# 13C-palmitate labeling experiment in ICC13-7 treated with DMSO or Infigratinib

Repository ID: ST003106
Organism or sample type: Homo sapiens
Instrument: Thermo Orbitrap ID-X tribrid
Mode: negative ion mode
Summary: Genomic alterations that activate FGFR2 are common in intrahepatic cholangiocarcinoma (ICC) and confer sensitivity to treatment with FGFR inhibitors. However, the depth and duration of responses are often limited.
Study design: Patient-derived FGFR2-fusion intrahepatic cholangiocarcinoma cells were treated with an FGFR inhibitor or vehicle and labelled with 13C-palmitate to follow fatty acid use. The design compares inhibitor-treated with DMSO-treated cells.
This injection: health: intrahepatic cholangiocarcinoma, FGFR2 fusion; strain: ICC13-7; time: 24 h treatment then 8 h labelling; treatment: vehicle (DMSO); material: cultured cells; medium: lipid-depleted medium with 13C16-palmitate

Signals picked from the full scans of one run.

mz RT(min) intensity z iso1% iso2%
228.127 6.47 3.0e5 1 13 -
307.112 6.47 2.1e5 - - -
137.024 6.47 1.3e5 1 9 -
132.013 6.48 1.4e6 - - -
178.051 6.48 3.6e5 - - -
130.051 6.48 2.0e5 - - -
124.991 6.51 1.7e6 - - -
152.002 6.51 2.9e5 1 4 -
176.043 6.51 2.1e5 - - -
301.056 6.51 1.2e5 1 13 -
76.970 6.55 1.7e6 - - -
175.045 6.55 1.5e5 - - -
153.023 6.55 1.5e5 - - -
101.061 6.55 1.3e5 - - -
132.012 6.56 1.1e6 - - -
116.929 6.56 4.0e5 - - -
134.895 6.56 3.9e5 - - -
134.047 6.59 6.5e5 1 4 -
344.102 6.59 1.6e5 - - -
181.051 6.59 1.5e5 - - -
122.976 6.59 1.5e5 - - -
177.040 6.59 1.4e5 - - -
132.058 6.59 1.2e5 - - -
141.924 6.59 1.1e5 - - -
178.051 6.60 9.4e5 1 12 -
180.058 6.62 4.9e5 - - -
189.034 6.62 1.9e5 - - -
114.936 6.64 2.0e5 - - -
116.929 6.66 1.7e6 - - -
134.047 6.66 1.4e6 1 6 -
237.091 6.66 7.7e5 - - -
178.051 6.66 6.6e5 - - -
103.040 6.66 3.3e5 - - -
176.047 6.66 3.0e5 1 3 4
117.929 6.66 1.5e5 - - -
160.062 6.66 1.3e5 - - -
157.077 6.66 1.0e5 1 7 -
180.041 6.66 9.9e4 - - -
132.013 6.68 1.0e6 - - -
124.991 6.68 6.3e5 - - -
130.051 6.68 6.3e5 1 6 19
178.051 6.68 1.9e5 - - -
187.042 6.68 1.3e5 1 10 -
132.012 6.70 1.8e6 - - -
134.047 6.70 1.8e6 1 5 -
124.991 6.70 1.6e6 - - -
136.040 6.70 1.5e5 - - -
145.073 6.70 1.1e5 - - -
134.047 6.74 1.7e6 - - -
116.929 6.74 1.6e6 - - -
76.970 6.74 1.5e6 - - -
180.058 6.74 1.9e5 - - -
136.040 6.76 4.9e5 1 10 -
178.051 6.76 4.6e5 - - -
116.928 6.76 4.1e5 - - -
134.895 6.76 2.3e5 - - -
181.051 6.76 1.8e5 - - -
172.991 6.76 1.3e5 - - -
443.187 6.78 1.7e6 1 13 -
207.069 6.78 1.4e6 - - -
132.012 6.78 1.4e6 - - -
78.919 6.78 1.1e6 - - -
187.042 6.78 1.8e5 - - -
175.045 6.78 1.4e5 - - -
178.844 6.78 1.0e5 - - -
116.934 6.78 1.0e5 - - -
132.013 6.80 1.3e6 - - -
134.047 6.80 7.7e5 - - -
114.936 6.80 1.7e5 - - -
178.051 6.80 1.7e5 - - -
112.052 6.80 1.5e5 - - -
134.049 6.80 1.2e5 - - -
128.035 6.82 1.6e6 1 5 2
132.012 6.82 1.2e6 - - -
112.052 6.82 4.0e5 - - -
103.040 6.82 2.7e5 - - -
136.040 6.82 1.9e5 - - -
180.842 6.82 1.8e5 - - -
181.051 6.82 1.7e5 - - -
89.025 6.82 1.6e5 - - -
215.104 6.82 1.5e5 - - -
122.976 6.82 1.3e5 - - -
177.040 6.82 1.3e5 1 11 -
227.090 6.82 1.2e5 - - -
134.047 6.83 1.7e6 - - -
130.051 6.83 5.5e5 1 5 -
187.042 6.83 2.6e5 - - -
178.844 6.83 1.7e5 - - -
140.919 6.83 1.5e5 - - -
76.970 6.86 1.6e6 - - -
112.052 6.86 7.8e5 - - -
189.058 6.86 2.6e5 - - -
94.981 6.86 1.7e5 - - -
300.027 6.86 1.6e5 - - -
142.917 6.86 1.4e5 - - -
189.034 6.86 1.0e5 1 12 9
180.058 6.86 1.0e5 - - -
132.012 6.87 8.7e5 - - -
112.052 6.87 2.8e5 - - -
128.035 6.87 2.3e5 - - -
142.917 6.87 1.5e5 - - -
124.991 6.87 1.4e5 - - -
140.919 6.87 1.2e5 - - -
116.929 6.90 1.4e6 - - -
175.043 6.90 1.0e6 - - -
132.012 6.90 7.9e5 - - -
298.030 6.90 1.5e5 - - -
124.991 6.91 4.0e5 - - -
116.929 6.91 3.9e5 - - -
178.051 6.91 1.3e5 - - -
142.917 6.91 1.1e5 - - -
140.919 6.91 1.1e5 - - -
112.052 6.94 1.3e6 1 4 -
130.051 6.94 5.0e5 1 3 16
152.002 6.94 1.7e5 - - -
87.045 6.94 1.6e5 - - -
181.051 6.94 1.4e5 - - -
187.042 6.95 4.8e5 - - -
189.058 6.95 4.0e5 - - -
134.895 6.95 1.7e5 - - -
160.062 6.95 1.6e5 - - -
112.052 6.98 1.4e6 1 3 1
299.122 6.98 5.9e5 1 9 -
383.154 6.98 2.6e5 - - -
176.043 6.98 2.2e5 1 7 8
91.059 6.98 2.0e5 - - -
175.045 6.98 1.5e5 - - -
71.014 6.98 1.4e5 - - -
611.251 6.98 9.9e4 - - -
175.043 6.99 1.0e6 - - -
112.052 6.99 4.4e5 1 4 2
134.048 6.99 1.1e5 - - -
128.036 6.99 1.0e5 - - -
112.052 7.02 1.4e6 1 1 1
91.040 7.02 8.3e5 1 3 -
599.251 7.02 5.3e5 1 23 2
175.043 7.03 1.1e6 - - -
130.051 7.03 4.1e5 - - -
116.929 7.03 4.1e5 - - -
132.013 7.03 4.0e5 - - -
128.035 7.03 2.2e5 - - -
188.061 7.03 1.1e5 - - -
116.929 7.06 1.2e6 - - -
186.046 7.06 1.0e6 1 4 21
116.929 7.07 4.3e5 - - -
189.058 7.07 4.1e5 - - -
132.012 7.07 3.6e5 - - -
116.929 7.10 1.3e6 - - -
329.133 7.10 1.1e6 1 9 -
299.122 7.10 5.9e5 - - -
124.991 7.10 4.5e5 - - -
437.214 7.10 2.4e5 - - -
176.043 7.10 1.8e5 - - -
181.051 7.10 1.5e5 - - -
112.052 7.11 1.3e6 - - -
175.043 7.11 1.1e6 - - -
130.051 7.14 2.5e5 1 4 12
152.002 7.14 1.4e5 - - -
114.936 7.15 2.0e5 - - -
116.929 7.18 1.2e6 - - -
124.991 7.18 4.1e5 - - -
176.047 7.18 2.6e5 1 4 4
175.043 7.19 1.2e6 1 1 9
132.013 7.19 2.4e5 1 5 -
112.052 7.19 2.1e5 - - -
124.991 7.19 1.6e5 - - -
181.051 7.19 1.1e5 - - -
128.035 7.19 1.1e5 - - -
87.009 7.22 1.5e5 - - -
124.991 7.23 3.8e5 - - -
160.062 7.23 2.0e5 - - -
132.012 7.26 2.1e5 - - -
103.015 7.26 1.7e5 - - -
401.165 7.30 2.1e5 1 17 -
114.936 7.30 1.8e5 1 6 -
116.929 7.31 1.3e6 - - -
103.015 7.33 5.9e5 1 4 1
371.154 7.33 2.6e5 1 10 -
316.121 7.33 1.8e5 - - -
152.002 7.33 1.2e5 1 6 -
112.052 7.33 1.1e5 - - -
309.112 7.33 1.1e5 - - -
124.991 7.35 5.5e5 - - -
134.895 7.35 2.3e5 - - -
189.058 7.35 1.0e5 - - -
186.046 7.37 1.0e6 1 6 24
103.015 7.37 8.6e5 1 2 1
515.219 7.37 5.2e5 1 6 -
128.035 7.37 2.2e5 - - -
176.043 7.37 1.4e5 - - -
413.165 7.37 1.4e5 1 23 -
272.054 7.37 1.4e5 - - -
103.040 7.37 1.3e5 - - -
157.077 7.39 5.1e5 - - -
103.015 7.39 1.3e5 - - -
116.929 7.41 1.3e6 - - -
175.043 7.43 1.1e6 1 19 1
116.928 7.43 4.4e5 - - -
186.046 7.43 3.5e5 1 14 -
124.991 7.43 2.2e5 - - -
587.251 7.45 6.7e5 1 3 -
307.112 7.45 3.3e5 1 17 -
467.187 7.45 1.1e5 - - -
152.002 7.45 1.1e5 - - -
116.929 7.47 1.2e6 - - -
103.015 7.47 7.2e5 - - -
186.046 7.49 9.3e5 1 5 23
333.091 7.49 9.2e5 1 16 5
228.127 7.49 5.9e5 1 15 -
89.025 7.49 5.5e5 - - -
143.057 7.49 3.7e5 - - -
290.105 7.49 3.3e5 1 8 -
128.035 7.49 2.5e5 - - -
351.102 7.49 2.0e5 1 16 -
114.936 7.49 1.7e5 - - -
135.031 7.49 1.1e5 - - -
291.097 7.49 1.1e5 - - -
157.077 7.50 5.7e5 1 11 -
176.043 7.50 1.8e5 - - -
215.090 7.53 6.2e5 1 6 -
160.062 7.53 2.5e5 - - -
287.122 7.53 2.0e5 - - -
175.043 7.54 1.2e6 1 6 3
116.929 7.54 4.0e5 - - -
103.015 7.57 3.1e5 - - -
301.096 7.57 1.1e5 - - -
157.077 7.58 4.6e5 - - -
186.045 7.58 3.7e5 1 11 27
116.929 7.61 8.7e5 - - -
186.046 7.61 8.6e5 1 5 12
114.936 7.61 1.6e5 1 5 23
187.042 7.62 1.6e6 1 6 -
116.929 7.62 3.6e5 - - -
157.077 7.62 1.6e5 - - -
135.031 7.62 1.0e5 - - -
76.970 7.65 1.4e6 - - -
116.929 7.65 8.5e5 - - -
87.009 7.65 1.7e5 - - -
103.015 7.65 1.2e5 - - -
124.991 7.66 4.7e5 - - -
186.046 7.69 1.1e6 1 7 25
128.035 7.69 2.5e5 - - -
114.936 7.69 1.6e5 - - -
168.067 7.69 1.0e5 1 8 -
116.929 7.70 7.9e5 - - -
160.062 7.70 3.2e5 1 9 21
134.895 7.70 2.7e5 - - -
176.043 7.70 1.5e5 - - -
164.072 7.73 4.1e5 - - -
71.014 7.73 1.0e5 - - -
187.042 7.74 1.5e6 1 7 -
175.043 7.74 1.2e6 1 6 -
186.046 7.74 3.7e5 1 11 28
124.991 7.74 2.1e5 - - -
455.187 7.77 1.0e6 1 16 -
527.219 7.77 4.5e5 1 17 -
91.029 7.77 2.9e5 1 10 -
124.991 7.78 5.3e5 - - -
160.062 7.78 2.5e5 - - -
128.035 7.78 2.5e5 - - -
176.043 7.78 1.6e5 - - -
193.072 7.78 1.2e5 1 11 -
116.929 7.81 7.2e5 - - -
174.099 7.81 1.9e5 - - -
186.046 7.85 8.0e5 1 5 1
134.895 7.85 6.3e5 - - -
174.099 7.85 4.0e5 - - -
136.892 7.85 1.5e5 - - -
164.072 7.86 1.2e6 1 6 -
187.042 7.86 9.2e5 - - -
160.062 7.86 3.4e5 - - -
174.099 7.86 2.1e5 - - -
136.892 7.86 9.9e4 - - -
175.043 7.89 1.1e6 - - -
186.046 7.89 7.7e5 1 5 -
212.075 7.89 6.9e5 - - -
91.030 7.89 2.5e5 - - -
114.936 7.89 1.4e5 - - -
164.072 7.90 1.6e6 - - -
174.099 7.90 1.0e6 1 0 -
136.892 7.90 2.9e5 - - -
443.187 7.93 1.7e6 1 12 1
134.895 7.93 9.0e5 - - -
160.062 7.93 2.8e5 - - -
608.265 7.93 1.2e5 1 31 -
221.012 7.93 1.2e5 - - -
164.072 7.94 1.6e6 1 10 1
175.043 7.94 1.0e6 - - -
187.042 7.94 8.9e5 1 15 1
134.895 7.94 4.4e5 - - -
174.099 7.94 3.3e5 1 0 2
124.991 7.94 2.1e5 - - -
147.045 7.94 1.4e5 - - -
136.892 7.94 1.3e5 - - -
134.895 7.96 1.2e6 - - -
116.929 7.96 6.9e5 - - -
176.043 7.96 1.7e5 - - -
168.067 7.96 1.5e5 1 6 -
134.895 7.98 5.6e5 - - -
174.099 7.98 4.0e5 1 0 2
186.046 7.98 2.6e5 1 0 50
136.892 7.98 1.7e5 - - -
134.895 8.04 1.7e6 - - -
116.929 8.04 8.3e5 - - -
147.045 8.04 1.2e5 1 12 15
95.980 8.04 1.2e5 - - -
539.219 8.04 1.0e5 - - -
174.099 8.06 9.9e5 - - -
134.895 8.06 6.7e5 - - -
165.075 8.06 3.8e5 - - -
212.075 8.12 8.9e5 - - -
80.917 8.12 6.2e5 - - -
164.072 8.14 1.6e6 - - -
134.895 8.14 9.0e5 - - -
116.929 8.14 8.7e5 - - -
124.991 8.14 7.6e5 - - -
135.895 8.14 2.7e5 1 4 33
132.900 8.14 1.4e5 - - -
136.892 8.20 8.8e5 - - -
515.219 8.20 7.6e5 1 13 -
367.143 8.20 2.5e5 1 13 -
403.164 8.20 2.3e5 - - -
134.895 8.21 9.5e5 - - -
123.902 8.21 1.1e5 - - -
182.059 8.21 1.1e5 1 6 -
136.892 8.28 9.3e5 - - -
78.919 8.28 5.7e5 - - -
136.892 8.28 3.1e5 - - -
219.044 8.28 2.1e5 1 7 -
551.196 8.28 1.3e5 1 19 27
385.153 8.28 1.0e5 - - -
164.072 8.29 6.2e5 1 4 -
174.099 8.29 2.5e5 - - -
124.991 8.29 2.1e5 - - -
128.035 8.29 1.0e5 - - -
164.072 8.36 1.2e6 1 2 -
287.122 8.36 8.6e5 1 7 -
116.929 8.36 7.6e5 - - -
213.078 8.36 9.9e4 - - -
134.895 8.37 1.2e6 1 0 92
188.056 8.37 1.3e5 - - -
187.042 8.37 1.0e5 - - -
124.991 8.44 8.4e5 - - -
98.967 8.44 3.2e5 - - -
351.102 8.44 2.4e5 1 17 15
134.896 8.44 2.0e5 1 1 -
229.135 8.44 1.7e5 - - -
137.104 8.44 1.4e5 - - -
151.026 8.44 1.3e5 - - -
130.087 8.45 1.7e6 - - -
175.043 8.45 1.6e6 1 22 3
124.991 8.45 2.6e5 - - -
162.023 8.52 5.4e5 1 9 6
124.991 8.53 8.4e5 - - -
116.929 8.53 7.4e5 - - -
151.026 8.53 6.4e5 1 4 -
176.043 8.53 3.7e5 - - -
114.936 8.53 1.1e5 - - -
162.023 8.59 9.6e5 1 5 4
158.119 8.59 2.4e5 1 11 -
317.102 8.59 1.5e5 - - -
137.104 8.61 1.2e6 - - -
162.023 8.61 1.1e6 1 4 4
134.895 8.61 1.0e6 - - -
121.051 8.61 2.6e5 1 5 2
164.072 8.61 1.1e5 - - -
162.023 8.67 1.4e6 1 4 3
131.091 8.67 1.1e6 1 3 -
128.035 8.67 7.2e5 - - -
239.066 8.67 5.5e5 - - -
151.026 8.67 4.0e5 1 7 -
160.098 8.67 3.5e5 1 9 -
121.051 8.67 3.2e5 1 4 2
204.088 8.67 3.1e5 1 9 -
202.108 8.67 2.2e5 1 12 -
203.090 8.67 2.0e5 - - -
204.115 8.67 2.0e5 1 10 -
266.116 8.67 1.7e5 1 10 -
264.109 8.67 1.6e5 1 21 -
241.063 8.67 1.6e5 - - -
134.074 8.67 1.1e5 - - -
94.982 8.67 1.1e5 - - -
176.047 8.68 4.3e5 - - -
162.023 8.74 1.4e6 1 4 3
301.056 8.74 9.2e5 1 10 -
193.054 8.74 5.5e5 - - -
98.967 8.74 4.8e5 - - -
162.023 8.76 8.2e5 1 7 6
371.154 8.82 1.5e6 1 9 -
136.892 8.82 1.3e6 - - -
128.035 8.82 1.2e6 1 2 -
299.122 8.82 5.6e5 1 8 -
176.043 8.82 3.0e5 1 17 7
137.892 8.82 1.2e5 - - -
134.895 8.84 1.4e6 - - -
131.091 8.84 2.3e5 1 12 -
136.892 8.90 1.5e6 - - -
359.154 8.90 1.2e6 1 14 -
247.041 8.90 1.1e6 1 5 32
137.104 8.90 1.0e6 - - -
